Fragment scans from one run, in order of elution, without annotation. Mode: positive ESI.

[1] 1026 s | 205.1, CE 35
188.1	100

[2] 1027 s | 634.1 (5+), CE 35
574.8	6
585.1	6
594.0	11
596.4	9
597.6	63
603.5	10
607.0	13
610.8	11
617.8	8
619.0	8
621.2	21
623.5	7
713.7	16
718.0	77
720.6	9
721.3	6
730.3	7
744.9	8
745.7	15
746.7	100
749.3	9
769.8	8

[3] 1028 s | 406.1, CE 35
133.2	5
165.2	33
170.8	2
189.2	30
207.1	82
212.1	2
230.3	7
231.2	20
248.1	10
249.1	79
266.0	13
317.0	5
335.0	25
352.3	14
353.0	100
370.9	2
388.5	11

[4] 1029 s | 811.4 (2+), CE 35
308.2	4
666.1	14
666.9	6
680.2	51
680.9	17
722.8	14
723.5	5
727.9	5
736.8	100
737.5	36
788.5	24
793.6	9
801.9	4
995.5	4
1065.5	4
1066.5	8
1164.7	8
1165.6	19
1166.7	6
1221.5	4
1222.5	8
1223.5	3

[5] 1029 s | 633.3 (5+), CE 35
593.9	11
596.3	10
597.5	56
599.8	9
603.5	10
607.6	9
610.6	13
614.6	9
621.1	24
623.2	8
713.2	10
713.8	9
717.9	74
720.6	8
726.3	7
730.7	8
742.2	12
744.7	7
745.4	9
746.5	100
758.9	7
763.0	7

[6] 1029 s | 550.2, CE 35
177.2	43
195.0	20
320.2	39
321.0	8
337.5	28
338.7	100
356.3	13
363.3	8
387.3	9
417.2	9
454.5	9
468.6	8
490.5	13
493.1	8
512.3	15
514.3	81
515.1	19
528.4	13
531.1	9
532.1	73
532.8	36
534.5	12

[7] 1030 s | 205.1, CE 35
188.2	100

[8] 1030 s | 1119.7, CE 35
679.1	61
949.5	78
953.0	100
1087.4	86

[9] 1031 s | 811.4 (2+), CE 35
666.0	6
666.6	10
679.9	20
680.6	67
722.8	15
723.6	5
728.0	9
736.7	100
737.4	44
788.5	32
793.5	14
994.5	4
995.4	5
1065.5	6
1066.5	10
1067.5	4
1164.5	8
1165.5	24
1166.5	7
1221.6	4
1222.5	11
1223.5	6

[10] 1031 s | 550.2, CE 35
177.2	45
195.1	22
303.0	20
320.5	19
338.7	53
353.0	15
391.8	19
399.2	29
414.2	18
417.2	35
446.6	20
459.5	17
481.0	16
483.6	19
493.8	37
500.7	19
514.5	46
521.3	17
524.2	25
531.7	21
532.3	100
543.3	16

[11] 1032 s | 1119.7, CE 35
345.1	18
477.1	22
600.9	100
605.8	65
675.5	14
977.1	64
987.7	64
1101.5	79

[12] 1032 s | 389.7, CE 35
120.3	2
146.2	3
156.3	8
172.2	3
190.1	3
191.2	7
200.1	44
217.2	100
271.3	4
272.8	4
281.6	7
323.1	12
325.8	3
332.3	3
344.9	3
354.1	12
366.6	3
367.3	5
368.2	11
372.2	21
375.7	24
381.1	44

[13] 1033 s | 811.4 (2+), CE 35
666.2	14
666.9	2
680.1	36
681.0	13
722.9	11
728.1	5
736.9	100
738.0	4
788.2	11
789.0	6
793.8	12
801.9	2
994.4	2
995.4	2
1065.4	4
1066.4	8
1067.6	3
1164.5	8
1165.5	15
1166.5	6
1221.6	3
1222.6	4

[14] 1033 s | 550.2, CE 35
159.3	23
177.2	32
195.1	33
319.9	61
320.6	37
323.0	32
338.8	36
388.2	29
417.1	82
442.2	26
446.3	38
453.1	62
462.8	37
474.8	29
477.0	28
493.8	28
513.9	31
514.6	41
527.0	33
532.0	100
537.6	24
541.1	43

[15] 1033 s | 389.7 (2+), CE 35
156.2	7
200.2	27
217.2	63
271.3	3
273.0	3
281.6	7
323.3	3
354.2	10
367.1	7
368.2	8
372.0	5
375.7	9
381.0	31
434.2	8
544.2	16
545.2	11
561.6	16
562.2	100
563.1	7
588.2	12
707.3	3
735.1	10

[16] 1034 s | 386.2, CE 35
115.2	17
133.2	6
145.2	5
162.9	9
207.0	15
236.4	14
237.0	16
258.2	22
258.9	28
294.3	26
295.0	100
295.9	9
304.7	7
307.7	4
332.6	8
341.2	10
342.1	7
350.8	4
364.1	4
367.5	12
368.7	63
377.0	13

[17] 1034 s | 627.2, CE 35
303.1	44
446.9	2
465.1	100
489.3	2
608.0	5
609.2	11

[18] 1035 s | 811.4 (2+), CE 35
308.2	4
666.2	14
666.9	7
679.8	10
680.5	56
722.9	20
728.1	4
728.9	3
736.8	100
737.5	31
788.5	24
793.5	11
802.0	4
995.4	5
1065.4	3
1066.4	9
1164.5	10
1165.5	21
1166.6	5
1221.7	4
1222.6	7
1223.5	3

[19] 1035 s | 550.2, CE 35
302.2	18
320.2	38
384.3	23
413.4	25
416.9	25
444.7	18
450.6	18
452.7	29
462.5	17
484.1	18
493.3	36
496.2	16
505.1	38
512.8	38
514.6	34
519.6	16
521.0	16
532.1	100
536.6	44
537.8	35
538.4	27
539.0	20

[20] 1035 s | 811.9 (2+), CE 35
666.7	13
680.1	20
680.9	40
722.7	6
723.5	11
728.5	5
737.1	100
737.9	19
788.2	3
788.9	21
789.5	5
794.1	13
994.5	3
1065.4	3
1066.4	3
1067.6	5
1164.6	5
1165.5	9
1166.5	12
1221.8	4
1222.7	5
1223.5	6

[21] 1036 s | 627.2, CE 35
303.1	42
382.2	2
393.0	3
413.2	5
414.2	4
415.2	2
465.0	100
593.1	4
597.4	5
608.3	5
609.3	8

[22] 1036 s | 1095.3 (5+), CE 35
597.9	15
798.0	6
958.2	4
980.5	5
1068.5	7
1216.0	5
1283.8	6
1290.5	5
1293.5	9
1304.5	19
1307.8	5
1315.5	5
1322.2	6
1328.8	6
1335.6	40
1340.1	100
1421.0	20
1426.6	46
1427.4	15
1428.5	5
1459.4	12
1460.0	8

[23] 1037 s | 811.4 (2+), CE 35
666.2	12
666.9	4
671.5	3
680.2	42
680.9	21
722.7	13
723.5	5
728.1	4
736.3	14
737.0	100
737.9	3
788.3	11
789.0	6
793.5	8
794.5	3
801.9	4
1065.5	4
1066.4	7
1164.4	7
1165.5	17
1166.5	5
1222.5	7

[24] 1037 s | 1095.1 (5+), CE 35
491.0	6
598.0	12
798.1	6
980.5	9
1069.1	10
1072.4	11
1283.5	5
1293.5	7
1294.5	9
1304.1	6
1308.6	7
1322.4	8
1333.3	6
1335.9	24
1340.4	100
1420.6	9
1421.6	6
1426.7	21
1427.3	75
1454.3	9
1459.9	28
1460.9	11

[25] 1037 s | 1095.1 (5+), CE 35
491.0	14
598.1	10
980.5	5
1069.0	7
1072.6	11
1284.2	7
1290.1	4
1293.6	10
1300.4	7
1303.8	8
1304.6	7
1307.9	5
1314.8	5
1331.0	6
1333.0	9
1335.7	28
1340.0	100
1420.5	7
1426.7	71
1453.9	7
1459.7	29
1939.4	4

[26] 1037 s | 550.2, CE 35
283.8	13
303.3	12
320.3	11
387.2	11
388.2	15
392.3	11
440.8	16
459.5	10
461.4	15
462.3	25
468.8	18
484.4	14
486.0	24
489.4	13
490.6	13
514.0	66
515.6	22
529.4	14
532.5	100
533.2	13
536.7	55
537.9	45

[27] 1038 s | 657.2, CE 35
318.1	3
333.0	100
441.2	4
460.2	4
494.9	50

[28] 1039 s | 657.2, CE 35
333.1	100
441.2	4
460.1	3
495.0	50

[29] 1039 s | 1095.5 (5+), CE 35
482.2	6
597.9	6
598.6	8
1069.1	7
1079.8	7
1247.8	8
1283.7	7
1304.6	7
1308.3	11
1322.4	16
1332.2	6
1333.4	8
1335.9	23
1340.3	100
1421.0	10
1426.6	55
1427.4	34
1450.7	6
1459.3	6
1460.1	14
1593.9	6
1871.7	7

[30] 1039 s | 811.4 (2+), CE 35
456.3	3
665.7	4
666.5	12
680.2	41
680.9	14
722.7	12
723.4	6
728.0	7
736.8	100
737.5	31
788.3	16
789.1	5
793.8	12
995.5	4
1065.6	3
1066.6	5
1164.7	6
1165.6	18
1166.6	6
1221.7	4
1222.6	6
1223.6	3

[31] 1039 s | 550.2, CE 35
242.8	35
289.3	20
308.0	38
342.9	24
371.5	29
388.1	61
429.4	21
431.1	30
462.1	21
475.5	22
485.6	84
489.6	22
492.3	21
494.1	59
503.8	44
514.6	52
524.0	32
530.9	74
531.9	100
532.7	51
533.6	26
537.6	87

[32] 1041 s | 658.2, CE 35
333.1	77
334.2	100
441.2	9
442.1	4
495.2	25
496.0	54

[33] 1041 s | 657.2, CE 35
333.1	100
441.2	5
494.9	51

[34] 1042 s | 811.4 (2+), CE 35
439.3	2
666.2	13
667.0	3
680.2	46
681.0	12
722.7	8
723.4	6
728.1	4
736.9	100
737.9	4
788.5	22
793.5	10
994.5	2
995.5	3
1065.5	5
1066.5	6
1164.7	7
1165.6	14
1166.6	6
1221.6	4
1222.5	7
1223.5	3

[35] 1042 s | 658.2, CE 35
333.1	73
334.1	100
441.1	10
442.2	6
495.1	25
496.1	67
640.1	2

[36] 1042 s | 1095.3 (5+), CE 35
598.0	10
1066.9	6
1068.9	6
1244.1	7
1284.0	7
1290.1	6
1303.9	11
1304.5	11
1308.2	10
1322.1	8
1322.9	10
1331.6	6
1335.8	23
1340.1	100
1340.8	8
1421.0	20
1426.7	80
1427.6	6
1453.9	7
1454.6	6
1459.9	24
1939.3	6

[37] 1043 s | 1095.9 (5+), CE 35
597.9	5
798.1	5
980.5	7
1066.8	5
1069.0	16
1072.6	10
1268.8	7
1284.0	9
1294.0	8
1304.8	7
1331.8	7
1335.9	22
1336.8	5
1339.9	14
1340.7	100
1345.2	5
1421.0	6
1422.2	12
1427.1	72
1454.1	6
1459.9	34
1461.0	10

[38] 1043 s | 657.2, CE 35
318.2	3
333.0	100
441.2	4
495.0	46

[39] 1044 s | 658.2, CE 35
319.1	2
333.1	77
334.1	100
441.1	7
442.2	6
495.1	24
496.1	63

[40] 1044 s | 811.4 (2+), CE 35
665.8	3
666.5	12
680.2	48
680.9	17
722.4	3
723.1	16
728.3	5
736.7	100
737.4	23
788.0	4
788.7	19
793.1	6
793.9	7
801.8	3
995.4	3
1065.6	6
1066.5	7
1164.5	9
1165.5	16
1166.6	6
1221.6	3
1222.6	7

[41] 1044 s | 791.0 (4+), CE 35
764.0	7
765.3	6
768.6	4
770.9	29
772.5	7
775.4	100
780.2	4
944.9	5
951.4	19
963.7	19
964.3	7
973.9	6
979.5	4
988.9	5
989.5	6
995.1	4
997.7	4
1000.3	22
1001.2	12
1006.0	12
1006.8	6
1010.7	13

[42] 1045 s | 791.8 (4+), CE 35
750.4	8
756.9	9
768.3	13
770.9	18
772.7	9
775.5	100
780.0	8
942.6	8
945.4	10
951.3	27
952.1	16
958.1	8
963.4	25
964.3	20
994.8	11
1000.3	32
1001.2	15
1005.7	13
1006.6	22
1010.4	18
1011.1	15
1025.4	8

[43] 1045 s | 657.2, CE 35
318.1	3
333.1	100
441.2	3
495.0	48

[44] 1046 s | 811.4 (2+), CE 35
308.2	2
666.3	12
667.0	4
680.2	47
681.0	13
722.8	11
723.5	3
728.2	4
736.9	100
788.3	12
788.9	6
793.3	3
794.1	7
995.5	3
1065.6	3
1066.5	7
1164.6	7
1165.5	15
1166.5	5
1221.8	3
1222.7	7
1223.6	3

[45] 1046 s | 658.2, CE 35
333.1	84
334.1	100
441.1	7
442.1	4
495.0	29
496.0	67

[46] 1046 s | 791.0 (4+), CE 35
756.7	15
764.0	16
766.1	10
768.3	18
770.7	24
771.4	11
772.5	16
775.3	100
945.7	10
951.3	41
954.1	10
963.8	33
974.5	11
994.1	12
994.8	13
1000.2	27
1000.9	12
1005.8	10
1006.7	15
1010.4	15
1011.2	11
1025.6	13

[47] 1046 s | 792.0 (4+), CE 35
751.3	12
764.0	12
766.1	12
768.8	13
771.2	41
772.4	9
775.5	100
776.3	21
780.2	11
945.8	11
951.4	21
952.1	16
958.5	13
963.9	28
979.7	15
995.0	10
998.8	10
1000.7	43
1006.2	15
1007.1	14
1011.0	24
1012.0	9

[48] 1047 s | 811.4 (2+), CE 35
308.2	4
666.3	11
667.0	3
680.2	55
681.0	15
722.8	13
723.5	6
728.5	5
736.8	100
737.5	21
788.5	26
789.4	4
793.6	8
1065.5	5
1066.4	7
1067.4	4
1164.6	8
1165.6	16
1166.6	6
1221.8	6
1222.7	9
1223.7	4

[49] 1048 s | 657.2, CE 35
318.1	3
333.1	100
441.2	4
481.2	3
494.9	52

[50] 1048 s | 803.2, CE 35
274.3	5
317.1	83
413.3	4
461.0	4
479.1	100
520.8	5
626.2	4
640.8	84
672.1	4
673.1	6
680.9	6
728.7	11
729.4	4
737.0	7
779.9	4
785.0	18
787.5	15
788.6	20
789.4	5
790.7	6
791.6	15
793.1	5

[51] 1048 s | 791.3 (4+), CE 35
748.7	9
750.9	11
761.1	6
764.1	16
768.0	11
771.0	25
772.7	11
775.3	100
776.1	9
942.4	9
945.6	13
951.4	29
962.9	9
963.8	40
979.3	19
992.5	6
1000.3	27
1000.9	7
1005.8	22
1006.7	7
1010.8	24
1025.5	6

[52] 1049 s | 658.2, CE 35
333.1	80
334.1	100
423.4	4
441.0	7
442.3	3
450.9	2
473.0	3
482.1	10
495.0	15
496.0	57
620.6	2
634.8	6
640.4	5
646.1	2

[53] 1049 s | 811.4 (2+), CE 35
666.2	18
680.2	49
681.0	11
722.7	17
723.4	4
728.6	4
736.7	100
737.4	27
788.3	15
789.0	7
793.1	5
793.9	7
994.4	3
995.4	3
1065.4	5
1066.5	7
1164.5	10
1165.5	16
1166.5	5
1221.6	4
1222.6	7
1223.5	3

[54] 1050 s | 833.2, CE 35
315.1	2
332.1	13
347.1	100
509.0	47
670.5	7
671.1	23
792.1	3
810.0	3

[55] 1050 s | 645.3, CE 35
224.3	12
280.5	11
303.1	12
312.3	28
399.3	13
425.2	19
436.3	29
444.6	14
465.0	14
468.9	14
477.5	18
482.4	13
483.0	40
513.4	16
523.6	12
536.9	12
549.5	43
556.5	12
589.0	24
627.0	63
627.9	58
632.0	100

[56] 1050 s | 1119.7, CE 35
530.8	19
658.4	24
665.3	20
957.3	45
981.4	33
1096.5	100
1101.3	12

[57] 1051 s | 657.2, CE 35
318.0	3
333.2	100
441.1	4
460.1	3
481.2	20
482.2	3
495.0	65
589.5	2
627.7	2
639.2	2

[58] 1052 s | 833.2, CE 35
332.1	10
347.1	100
509.0	37
670.8	26
808.8	3

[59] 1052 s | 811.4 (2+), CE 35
308.2	4
439.2	2
666.3	15
679.8	10
680.5	67
723.0	21
728.0	5
736.8	100
737.5	33
788.5	25
793.6	13
994.4	3
995.4	5
1065.5	5
1066.5	9
1164.6	10
1165.5	19
1166.6	10
1221.7	5
1222.6	9
1223.6	4
1359.9	2

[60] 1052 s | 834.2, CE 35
261.1	4
332.1	9
333.1	9
347.2	100
348.1	83
509.1	23
510.0	41
670.7	12
671.8	58
681.9	7
685.6	3
696.0	11
704.7	5
747.8	3
752.3	13
753.0	8
793.7	16
802.4	19
804.5	4
808.0	3
810.6	3
816.7	4

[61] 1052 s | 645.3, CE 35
348.3	20
425.4	19
436.0	46
442.8	13
470.9	17
473.4	13
480.3	20
483.2	31
508.3	13
513.3	16
556.4	14
563.5	31
564.2	14
566.2	47
584.7	22
585.8	24
601.8	21
609.2	25
621.0	26
623.5	30
627.1	100
632.6	67

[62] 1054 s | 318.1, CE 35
139.2	100
230.5	29
234.7	5
237.2	7
247.2	4
259.4	5
271.3	9
272.2	30
277.1	6
280.1	5
287.7	5
290.1	21
291.3	9
293.1	5
296.2	4
299.6	25
300.4	52
301.1	37
302.4	11
303.1	7
304.1	17
308.8	11

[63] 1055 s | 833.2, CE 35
332.1	10
347.2	100
508.9	54
670.8	29

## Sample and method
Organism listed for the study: Spinacia oleracea
Acquired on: LTQ-FT (Thermo Fisher Scientific)
Sample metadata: tissue: leaf; cultivar: Nihon; organism: Spinacia oleracea
Study: Comparison of leaf metabolites among spinach varieties
Repository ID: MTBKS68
